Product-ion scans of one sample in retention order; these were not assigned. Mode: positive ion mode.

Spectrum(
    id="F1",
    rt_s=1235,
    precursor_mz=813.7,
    mzs=[769.6,795.6,751.6,725.6,509.5,665.7,707.7,709.7],
    intensities=[100,27,25,20,12,9,7,6]
)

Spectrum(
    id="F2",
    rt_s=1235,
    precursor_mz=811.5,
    mzs=[767.5,725.7,685.7,643.6,627.5,585.6,725.0,751.7,707.7,667.6,625.7,593.6,796.7,793.6,723.4,665.6,635.5],
    intensities=[100,53,53,24,17,13,12,12,12,10,10,9,7,7,6,5,5]
)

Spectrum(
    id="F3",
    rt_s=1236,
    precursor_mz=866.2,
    mzs=[857.6,813.8,813.2,821.7,569.6,814.6,822.6,767.7,855.7,735.6,844.4,811.8,858.8,551.6,785.8,802.7,725.5,865.9,851.6,843.5,847.8,769.9,846.1,807.1,856.7,773.2,667.8,815.7],
    intensities=[100,27,25,23,19,19,18,17,16,14,14,13,12,12,11,10,10,10,9,9,9,8,8,8,7,7,7,7]
)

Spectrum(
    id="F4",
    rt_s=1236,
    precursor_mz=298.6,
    mzs=[186.1,158.0,298.4,187.3,159.1,184.2],
    intensities=[100,71,21,12,7,5]
)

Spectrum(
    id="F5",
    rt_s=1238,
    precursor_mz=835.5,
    mzs=[705.5,791.6,623.6,749.6,665.6,747.5,813.4,663.6],
    intensities=[100,25,24,17,13,13,11,7]
)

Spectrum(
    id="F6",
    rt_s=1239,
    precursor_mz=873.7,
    mzs=[569.6,855.6,811.6,829.6,551.6,785.6,767.7,837.6,725.6,795.6,751.7,707.6,536.6],
    intensities=[100,98,52,46,36,26,22,15,8,7,5,4,4]
)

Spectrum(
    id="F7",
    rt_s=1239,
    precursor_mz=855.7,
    mzs=[811.6,767.6,707.6,837.5,551.6,751.6,795.7,725.7,769.6,793.6,749.5,647.7],
    intensities=[100,76,24,17,16,13,10,7,5,5,5,4]
)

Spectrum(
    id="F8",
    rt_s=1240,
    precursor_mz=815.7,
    mzs=[797.6,755.5,771.6,727.6,737.7,711.7,493.5,667.6,433.5,415.4,753.6,451.6,709.7,475.5,693.6,729.6],
    intensities=[100,71,61,42,28,22,15,14,13,9,8,8,7,6,5,4]
)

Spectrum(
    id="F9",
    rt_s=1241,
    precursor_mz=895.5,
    mzs=[765.5,683.6,851.5,725.6,723.6,807.6,569.5,877.4,747.6,873.7],
    intensities=[100,71,38,33,13,12,6,6,5,5]
)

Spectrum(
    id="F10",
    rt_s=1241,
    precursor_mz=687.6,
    mzs=[643.6,451.5,669.7,433.4,615.6,397.5,379.3,415.5],
    intensities=[100,20,19,13,8,6,4,4]
)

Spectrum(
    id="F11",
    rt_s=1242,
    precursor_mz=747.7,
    mzs=[729.7,687.7,669.7,615.6,661.6,687.0,629.5,433.5,614.7,688.7,703.3,689.7,685.6,493.4,451.5,511.5,267.2,730.5],
    intensities=[100,95,25,24,23,20,17,13,12,11,8,7,6,5,5,5,5,4]
)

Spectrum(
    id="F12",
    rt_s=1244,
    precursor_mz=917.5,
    mzs=[831.4,873.5,749.4,787.5,705.5,773.5,791.6,745.6,771.4,813.7,829.8,857.6,895.5,899.4,623.6,903.3,886.2,901.7,888.0,898.3,727.6,900.1,663.7,854.3,865.4,874.6,905.8,849.4],
    intensities=[100,74,61,50,35,23,19,19,18,16,16,14,12,10,9,9,9,8,8,6,6,6,6,6,6,6,5,5]
)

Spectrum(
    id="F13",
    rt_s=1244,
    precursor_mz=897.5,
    mzs=[767.5,685.6,853.5,727.6,809.6,879.4,725.6,875.6],
    intensities=[100,71,18,9,6,6,6,5]
)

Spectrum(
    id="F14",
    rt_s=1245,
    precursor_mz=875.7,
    mzs=[857.6,813.7,831.7,769.7,787.7],
    intensities=[100,30,22,12,11]
)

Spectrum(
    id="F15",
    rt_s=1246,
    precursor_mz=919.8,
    mzs=[833.4,875.6,751.5,789.5,747.6,793.4,707.7,815.4,657.5],
    intensities=[100,24,21,18,17,8,7,5,4]
)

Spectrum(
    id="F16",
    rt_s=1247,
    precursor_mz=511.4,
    mzs=[451.5,493.5,433.4,379.4,337.3,361.4,415.4,397.5,282.1,475.4,469.4,453.4,335.4,241.3],
    intensities=[100,52,39,17,12,11,11,7,6,6,6,5,5,4]
)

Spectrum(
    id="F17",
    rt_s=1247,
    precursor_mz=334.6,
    mzs=[214.2,213.2,119.9,118.9,215.4,212.3,121.0,216.2,117.1,117.9,217.0,241.4],
    intensities=[100,96,86,67,33,33,26,20,7,5,5,5]
)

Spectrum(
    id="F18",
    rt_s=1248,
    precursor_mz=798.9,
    mzs=[743.6,787.6,776.7,683.6,744.7,723.6,765.5,641.6,788.6,684.6,724.6,623.5,725.5,766.5,625.6,569.6,701.5],
    intensities=[100,41,34,33,26,23,19,14,10,9,9,7,6,5,5,4,4]
)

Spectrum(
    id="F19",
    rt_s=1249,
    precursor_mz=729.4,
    mzs=[669.6,685.6,625.6,651.5,451.5,493.5,711.5,433.5,511.6],
    intensities=[100,94,33,20,11,10,7,6,5]
)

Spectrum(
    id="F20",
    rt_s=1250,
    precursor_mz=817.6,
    mzs=[757.5,435.5,799.6,417.5,739.5,495.4,773.9,477.6,773.1,453.5,399.6],
    intensities=[100,28,19,15,12,11,10,5,5,5,4]
)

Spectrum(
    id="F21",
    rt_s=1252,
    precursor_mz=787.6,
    mzs=[569.6,743.6,769.6,551.5,725.6,683.6],
    intensities=[100,53,35,25,22,9]
)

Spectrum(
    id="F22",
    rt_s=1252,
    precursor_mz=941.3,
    mzs=[897.5,853.6,551.6,809.6,881.7,749.6,837.5,793.7,923.5,767.6,827.6,879.6,689.6,707.7,491.5,855.5,533.5,811.7,783.6,924.3,835.7,739.6,791.6,781.6],
    intensities=[100,57,50,41,41,39,28,21,18,14,13,13,9,9,9,9,8,7,6,6,5,5,5,4]
)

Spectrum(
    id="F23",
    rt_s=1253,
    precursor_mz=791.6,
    mzs=[747.8,773.8,705.6,729.6,731.6,435.5,773.1,665.6,747.1,495.5,417.5,381.4,687.7,728.6,727.6,713.6,573.6,453.4,745.7,555.5,671.5,477.6],
    intensities=[100,93,58,52,47,21,16,15,13,12,10,9,7,7,7,7,7,6,5,5,4,4]
)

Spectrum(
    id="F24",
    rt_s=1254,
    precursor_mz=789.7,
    mzs=[771.5,745.6,727.6,571.6,685.6,553.6],
    intensities=[100,98,68,14,6,5]
)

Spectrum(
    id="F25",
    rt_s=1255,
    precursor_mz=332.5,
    mzs=[212.2,118.9,214.2,116.9,240.3],
    intensities=[100,88,32,7,5]
)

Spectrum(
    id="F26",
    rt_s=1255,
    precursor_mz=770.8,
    mzs=[748.8,726.5,710.6,727.6,666.7,718.6,740.9,709.9,752.7,713.6,711.6,728.7,685.6,751.5,753.7,739.8,770.9,702.9,749.6,552.6,719.4,762.2,644.8],
    intensities=[100,62,41,32,26,18,17,11,10,8,8,8,7,6,5,5,5,5,5,5,4,4,4]
)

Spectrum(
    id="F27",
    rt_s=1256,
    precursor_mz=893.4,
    mzs=[849.4,807.5,709.7,835.5,877.8,681.6,871.3,707.6],
    intensities=[100,60,43,27,11,9,5,4]
)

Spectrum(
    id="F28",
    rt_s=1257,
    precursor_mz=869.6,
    mzs=[825.6,685.6,765.6,551.5,809.7,783.6,693.5,725.7,627.7,707.7,793.7,647.6,767.4],
    intensities=[100,22,22,19,18,15,12,10,9,7,7,5,5]
)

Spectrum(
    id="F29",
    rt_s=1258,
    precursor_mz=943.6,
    mzs=[899.7,751.8,811.6,855.7,709.6,535.6,691.7,839.7,883.8,795.6,769.6,813.7,857.7,475.5,553.6,899.1,649.7,925.7],
    intensities=[100,76,69,56,30,29,15,14,13,13,13,11,10,9,7,5,5,4]
)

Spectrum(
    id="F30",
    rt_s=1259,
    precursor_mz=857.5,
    mzs=[813.7,797.6,769.6,709.7,753.6,771.6,553.5,535.6,835.2,727.5,834.3],
    intensities=[100,90,67,19,19,13,11,8,8,5,4]
)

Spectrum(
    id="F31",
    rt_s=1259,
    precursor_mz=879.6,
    mzs=[835.5,767.5,749.5,811.5,793.6,627.6,667.6,703.4,685.5,689.6,833.5,725.6,789.6,804.5,857.4,775.5,707.7,709.5,791.8,661.5,821.6,585.6,751.4,819.6,814.6,773.7,747.8,790.6],
    intensities=[100,76,71,69,48,36,36,25,19,17,17,13,12,9,9,8,8,8,6,6,6,6,6,5,5,5,4,4]
)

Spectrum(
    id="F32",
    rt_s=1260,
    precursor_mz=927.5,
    mzs=[883.4,841.4,767.4,685.7,725.5,751.3,811.7,910.1,765.6,840.8,869.5,825.5,891.6,709.5,685.1,888.5,743.7,811.1,912.7,643.7,627.5,865.8,913.3,886.8,745.6,859.7,847.5],
    intensities=[100,87,79,31,25,24,17,15,11,10,9,7,7,7,6,6,5,5,5,5,5,4,4,4,4,4,4]
)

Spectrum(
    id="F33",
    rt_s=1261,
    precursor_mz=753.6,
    mzs=[709.6,649.6,535.6,693.5,667.6,475.6,589.6,517.7],
    intensities=[100,57,42,16,7,7,5,4]
)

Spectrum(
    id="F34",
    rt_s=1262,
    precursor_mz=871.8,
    mzs=[827.7,685.6,827.1,695.5,627.7,769.4,785.5,767.8,871.8,687.8,727.6,811.5,795.7,853.7,567.5,784.9,853.0,783.4],
    intensities=[100,50,36,33,29,23,23,15,12,11,9,9,7,7,6,5,4,4]
)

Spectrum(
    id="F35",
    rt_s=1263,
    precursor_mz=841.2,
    mzs=[789.7,745.6,752.7,746.6,812.0,753.6,760.9,818.7,797.0,819.5,627.6,759.9,730.9,785.9,772.8,829.9,826.6,817.8,797.8,783.7,822.5,687.8,780.9,781.7,705.6,747.6,782.8,809.3],
    intensities=[100,66,49,45,43,42,41,38,38,30,29,27,26,25,24,21,19,18,16,16,16,15,15,14,14,13,12,11]
)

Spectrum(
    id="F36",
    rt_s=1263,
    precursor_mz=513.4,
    mzs=[453.4,435.4,495.4,399.4,397.3,417.4,381.5,259.2],
    intensities=[100,89,51,15,13,12,9,7]
)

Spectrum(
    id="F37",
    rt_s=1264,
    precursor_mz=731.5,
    mzs=[671.5,435.5,417.5,453.5,495.5,653.6,713.6,670.6,219.1,477.5,686.7],
    intensities=[100,44,24,16,13,12,10,6,5,4,4]
)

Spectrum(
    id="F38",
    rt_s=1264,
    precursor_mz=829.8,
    mzs=[785.5,811.7,769.6,767.6,725.5,789.8,707.7,569.7,810.9,551.5,743.5,818.0,751.7,815.9,611.5],
    intensities=[100,81,50,38,22,8,8,8,7,6,6,6,6,5,4]
)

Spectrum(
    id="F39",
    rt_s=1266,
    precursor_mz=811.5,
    mzs=[725.6,767.5,685.5,643.6,707.6,627.6,751.6,667.5,593.5,625.6],
    intensities=[100,82,58,10,9,7,6,5,4,4]
)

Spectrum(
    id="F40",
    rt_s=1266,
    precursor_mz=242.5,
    mzs=[242.3,85.0,70.9,200.9,200.3,109.2,103.6,213.2,99.1,214.3,206.2,118.9],
    intensities=[100,16,6,4,3,2,2,2,2,2,1,1]
)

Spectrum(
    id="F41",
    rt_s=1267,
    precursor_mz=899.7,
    mzs=[855.6,811.7,751.6,839.6,795.7,577.5,595.7],
    intensities=[100,59,18,14,13,6,5]
)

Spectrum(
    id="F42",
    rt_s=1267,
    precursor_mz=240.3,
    mzs=[240.2,82.9,97.0,222.4,71.9,184.9,183.1,111.8,212.2,73.0,109.1,158.3,198.9,224.1],
    intensities=[100,12,3,3,3,3,3,2,2,2,2,2,1,1]
)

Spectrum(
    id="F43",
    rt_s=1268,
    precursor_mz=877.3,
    mzs=[858.6,832.7,859.7,817.5,814.6,747.6,788.6,833.7,831.6,853.7,665.7,789.7,751.0,791.7,863.5,757.5,687.7,772.9,435.5,770.7,818.8,707.7,808.5,855.1,809.5,477.7,554.7,865.4],
    intensities=[100,51,41,30,27,25,17,16,10,9,9,9,9,9,7,7,7,7,7,6,6,6,6,6,5,5,5,4]
)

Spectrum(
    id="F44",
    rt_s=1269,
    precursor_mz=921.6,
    mzs=[751.6,877.5,709.6,791.5,833.5,749.7,835.5,853.6],
    intensities=[100,58,34,26,17,8,6,5]
)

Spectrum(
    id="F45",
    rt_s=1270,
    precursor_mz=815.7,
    mzs=[771.6,727.6,493.6,667.7,511.5,755.7,793.2,711.7,729.6,797.5],
    intensities=[100,59,35,14,10,10,10,7,5,5]
)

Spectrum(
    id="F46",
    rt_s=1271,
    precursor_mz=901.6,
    mzs=[857.7,813.5,797.6,753.7,841.5,856.9,795.8,883.6,815.5,823.6],
    intensities=[100,60,18,12,12,11,8,7,6,5]
)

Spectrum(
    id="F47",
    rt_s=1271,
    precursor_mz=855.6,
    mzs=[811.6,795.6,751.7,707.6,551.5,767.7,491.5,769.7,836.8,725.7,833.5,796.7,789.7,768.9,665.5,683.6],
    intensities=[100,64,40,37,31,30,15,14,7,6,6,5,5,5,4,4]
)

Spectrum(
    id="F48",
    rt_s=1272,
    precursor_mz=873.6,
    mzs=[569.7,855.6,829.6,551.5,785.6,811.6,767.6,769.7,725.8,787.8,536.6,707.7],
    intensities=[100,50,48,32,29,24,11,6,5,4,4,4]
)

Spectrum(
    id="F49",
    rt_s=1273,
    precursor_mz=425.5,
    mzs=[357.3,408.5,365.3,335.4,323.2,407.4,279.2,194.3,367.4,389.5,270.5,282.4,309.2,379.3,366.3,297.0,126.8,409.4,237.1,356.7,221.4,319.5,298.3,341.2,404.9,131.0,398.7,337.4],
    intensities=[100,48,48,36,36,33,33,33,28,28,24,23,22,19,17,16,16,14,13,12,12,10,9,9,9,8,8,7]
)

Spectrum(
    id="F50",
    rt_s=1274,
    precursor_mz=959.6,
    mzs=[941.6,569.6,897.7,915.7,923.6,551.6,853.6,871.7,827.7,881.6,873.6,749.7,809.6,767.6,536.5,879.7,959.8,837.5,855.4],
    intensities=[100,63,51,30,23,23,17,15,10,8,7,6,6,6,5,5,5,5,5]
)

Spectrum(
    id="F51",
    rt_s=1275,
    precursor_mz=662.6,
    mzs=[529.9,604.8,633.2,638.0,546.9,631.9,463.7,601.7,626.8,546.3,526.6,488.4,536.9,645.9,605.5,594.7,399.6,603.7,465.2,411.0,634.0,430.8,544.8,638.6,647.6,340.0,644.6,484.4],
    intensities=[100,91,76,52,49,38,33,30,27,27,27,26,26,26,24,22,21,21,21,20,20,18,18,17,17,16,15,14]
)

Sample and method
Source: Actaea racemosa
Instrument: LTQ XL
Preparation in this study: Plant material and supplements extracted; some extracts fractionated by water-methanol steps; analysed by LC-MS/MS on an LTQ XL.
Material: seed extract
Project: Analysis of botanicals and botanical supplements by LC-MS/MS-based molecular networking: approaches for annotating plant metabolites and authentication
